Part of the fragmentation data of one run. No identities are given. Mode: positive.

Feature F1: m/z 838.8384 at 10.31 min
226.951 Th / 100
158.964 Th / 61
90.977 Th / 49
362.926 Th / 15
430.913 Th / 7

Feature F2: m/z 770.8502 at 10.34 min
226.951 Th / 100
158.964 Th / 63
90.977 Th / 56
362.926 Th / 13

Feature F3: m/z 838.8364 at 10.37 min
226.951 Th / 100
158.964 Th / 69
90.977 Th / 63
362.927 Th / 23
430.914 Th / 11
294.939 Th / 4

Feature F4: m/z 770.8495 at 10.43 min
226.951 Th / 100
158.964 Th / 62
90.977 Th / 53
362.927 Th / 13

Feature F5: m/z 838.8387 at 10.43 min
226.951 Th / 100
158.964 Th / 67
90.977 Th / 43
362.924 Th / 15
430.912 Th / 10
294.941 Th / 4

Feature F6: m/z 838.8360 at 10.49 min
226.951 Th / 100
158.964 Th / 68
90.977 Th / 46
362.927 Th / 17
430.915 Th / 7

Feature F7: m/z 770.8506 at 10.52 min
226.951 Th / 100
158.964 Th / 69
90.977 Th / 52
362.926 Th / 15
430.915 Th / 5

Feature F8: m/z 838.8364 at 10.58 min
226.951 Th / 100
158.964 Th / 58
90.977 Th / 45
362.926 Th / 16
430.915 Th / 8

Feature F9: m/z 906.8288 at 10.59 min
226.951 Th / 100
158.964 Th / 66
90.977 Th / 58
362.927 Th / 13
430.912 Th / 13
804.298 Th / 7
221.051 Th / 6
544.778 Th / 6
378.795 Th / 6
210.971 Th / 5
121.932 Th / 5

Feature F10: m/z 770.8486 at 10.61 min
226.951 Th / 100
158.964 Th / 61
90.977 Th / 57
362.926 Th / 12
430.915 Th / 5

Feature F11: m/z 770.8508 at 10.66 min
226.951 Th / 100
158.964 Th / 64
90.977 Th / 53
362.927 Th / 11
430.914 Th / 4

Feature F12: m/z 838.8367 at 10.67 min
226.951 Th / 100
158.964 Th / 63
90.977 Th / 52
362.924 Th / 15
430.913 Th / 12

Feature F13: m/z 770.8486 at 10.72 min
226.951 Th / 100
158.964 Th / 62
90.977 Th / 50
362.926 Th / 12
430.911 Th / 4

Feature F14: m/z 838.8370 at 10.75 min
226.951 Th / 100
158.964 Th / 76
90.977 Th / 54
362.924 Th / 17
430.913 Th / 8

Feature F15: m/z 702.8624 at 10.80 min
226.951 Th / 100
158.964 Th / 69
90.977 Th / 58
362.926 Th / 12

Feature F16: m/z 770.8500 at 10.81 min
226.951 Th / 100
158.964 Th / 77
90.977 Th / 60
362.925 Th / 15
430.913 Th / 5

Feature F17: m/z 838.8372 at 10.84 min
226.951 Th / 100
158.964 Th / 62
90.977 Th / 45
362.926 Th / 14
226.972 Th / 7
430.914 Th / 7

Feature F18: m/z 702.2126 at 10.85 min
355.069 Th / 100
285.009 Th / 69
299.061 Th / 63
223.063 Th / 57
359.028 Th / 53
225.043 Th / 40
91.058 Th / 37
149.045 Th / 25
429.088 Th / 24
281.051 Th / 21
167.055 Th / 19
268.978 Th / 19
371.101 Th / 18
341.017 Th / 13
227.022 Th / 12
297.082 Th / 7
324.986 Th / 6
283.030 Th / 6
114.074 Th / 5
342.996 Th / 5
373.080 Th / 4

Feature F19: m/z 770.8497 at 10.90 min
226.951 Th / 100
158.964 Th / 68
90.977 Th / 52
362.926 Th / 9
430.913 Th / 6

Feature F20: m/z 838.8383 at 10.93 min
226.951 Th / 100
158.964 Th / 74
90.977 Th / 49
362.926 Th / 31
430.914 Th / 12
472.245 Th / 6
185.884 Th / 5

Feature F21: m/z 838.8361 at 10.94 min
226.951 Th / 100
158.964 Th / 74
90.977 Th / 65
362.926 Th / 20
430.913 Th / 13
775.524 Th / 7
388.167 Th / 7
204.836 Th / 6

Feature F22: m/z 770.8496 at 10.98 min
226.951 Th / 100
158.964 Th / 65
90.977 Th / 54
362.927 Th / 11
226.972 Th / 6
430.911 Th / 5
651.762 Th / 4

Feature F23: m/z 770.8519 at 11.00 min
226.951 Th / 100
158.964 Th / 66
90.977 Th / 56
362.926 Th / 11
593.285 Th / 4

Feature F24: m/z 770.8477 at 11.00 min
226.951 Th / 100
90.977 Th / 60
158.964 Th / 55
362.925 Th / 12
430.911 Th / 6
315.726 Th / 5

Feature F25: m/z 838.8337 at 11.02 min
226.951 Th / 100
158.964 Th / 64
90.977 Th / 60
362.925 Th / 15
382.768 Th / 8
219.819 Th / 7
281.995 Th / 7
163.801 Th / 6

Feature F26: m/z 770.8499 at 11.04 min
226.951 Th / 100
158.964 Th / 73
90.977 Th / 54
362.927 Th / 17
414.475 Th / 5
362.971 Th / 5
77.931 Th / 5
609.729 Th / 5

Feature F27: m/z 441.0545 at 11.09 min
305.079 Th / 100
125.936 Th / 50
241.118 Th / 14
90.977 Th / 9

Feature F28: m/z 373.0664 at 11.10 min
305.079 Th / 100
125.936 Th / 88
241.117 Th / 16
195.971 Th / 11
90.977 Th / 5
339.136 Th / 5

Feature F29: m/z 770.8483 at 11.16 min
226.951 Th / 100
158.964 Th / 70
90.977 Th / 63
362.926 Th / 9
430.915 Th / 8
333.310 Th / 5
470.908 Th / 4

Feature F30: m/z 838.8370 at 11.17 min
226.951 Th / 100
158.964 Th / 69
90.977 Th / 45
362.926 Th / 18
112.852 Th / 7
139.815 Th / 6
354.120 Th / 6
156.093 Th / 6

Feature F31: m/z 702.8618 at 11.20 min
226.951 Th / 100
158.964 Th / 62
90.977 Th / 60
362.926 Th / 9
430.914 Th / 4

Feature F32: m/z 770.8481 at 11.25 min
226.951 Th / 100
158.964 Th / 69
90.977 Th / 54
362.926 Th / 12
226.972 Th / 6

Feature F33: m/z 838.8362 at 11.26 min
226.951 Th / 100
158.964 Th / 54
90.977 Th / 44
362.926 Th / 15
430.914 Th / 11
462.227 Th / 5
415.283 Th / 5
231.006 Th / 4
154.055 Th / 4
117.872 Th / 4

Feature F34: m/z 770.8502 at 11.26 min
226.951 Th / 100
90.977 Th / 58
158.964 Th / 56
362.926 Th / 18
430.914 Th / 4

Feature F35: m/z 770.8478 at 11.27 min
226.951 Th / 100
158.964 Th / 67
90.977 Th / 52
362.926 Th / 12
430.914 Th / 6

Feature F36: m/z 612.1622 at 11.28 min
299.061 Th / 100
355.069 Th / 54
281.050 Th / 38
223.063 Th / 36
225.043 Th / 34
285.009 Th / 20
297.082 Th / 7
227.022 Th / 7
283.029 Th / 6
91.058 Th / 5
443.407 Th / 4

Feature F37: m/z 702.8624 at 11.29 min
226.951 Th / 100
158.964 Th / 69
90.977 Th / 55
362.926 Th / 12

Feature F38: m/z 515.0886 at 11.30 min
311.126 Th / 100
379.114 Th / 19
142.938 Th / 18
90.977 Th / 8

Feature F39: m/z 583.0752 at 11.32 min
311.126 Th / 100
379.113 Th / 27
90.977 Th / 18
142.938 Th / 16
158.964 Th / 12
447.101 Th / 5
226.952 Th / 5

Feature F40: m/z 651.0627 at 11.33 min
311.126 Th / 100
379.114 Th / 25
90.977 Th / 17
447.100 Th / 13
142.939 Th / 13
226.952 Th / 7
158.965 Th / 7

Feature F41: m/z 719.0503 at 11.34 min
311.126 Th / 100
379.113 Th / 34
447.101 Th / 33
90.977 Th / 18
158.965 Th / 18
226.951 Th / 14
142.939 Th / 12

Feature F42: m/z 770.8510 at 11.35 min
226.951 Th / 100
158.964 Th / 64
90.977 Th / 53
362.926 Th / 11
226.929 Th / 6
632.742 Th / 5

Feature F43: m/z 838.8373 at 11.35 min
226.951 Th / 100
158.964 Th / 58
90.977 Th / 53
362.926 Th / 14
430.912 Th / 12
766.567 Th / 7
86.048 Th / 5

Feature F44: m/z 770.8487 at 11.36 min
226.951 Th / 100
90.977 Th / 59
158.964 Th / 58
362.927 Th / 14
430.913 Th / 6
367.003 Th / 4

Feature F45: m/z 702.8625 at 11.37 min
226.951 Th / 100
158.964 Th / 56
90.977 Th / 51
362.926 Th / 11

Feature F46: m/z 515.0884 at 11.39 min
311.126 Th / 100
379.114 Th / 19
142.939 Th / 16
90.977 Th / 5

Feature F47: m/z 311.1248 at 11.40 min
142.938 Th / 100
311.122 Th / 77
123.042 Th / 16
237.111 Th / 12
175.034 Th / 12
296.098 Th / 6
96.089 Th / 5
293.957 Th / 5

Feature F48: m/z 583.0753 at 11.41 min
311.126 Th / 100
379.113 Th / 23
142.938 Th / 21
90.977 Th / 16
158.964 Th / 11
226.952 Th / 5

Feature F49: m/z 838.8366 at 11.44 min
226.951 Th / 100
158.964 Th / 65
90.977 Th / 47
362.928 Th / 17
226.972 Th / 6
430.913 Th / 5
433.471 Th / 4

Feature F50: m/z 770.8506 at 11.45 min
226.951 Th / 100
158.964 Th / 77
90.977 Th / 56
362.926 Th / 10
430.912 Th / 5

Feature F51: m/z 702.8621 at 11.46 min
226.951 Th / 100
158.964 Th / 71
90.977 Th / 61
362.926 Th / 10

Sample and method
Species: Stachytarpheta cayennensis
Instrument: Q Exactive
Latitude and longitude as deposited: 21.64 N, 158.07 W
Method: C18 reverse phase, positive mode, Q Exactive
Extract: methanol-water (4:1)
Material: plant
Project: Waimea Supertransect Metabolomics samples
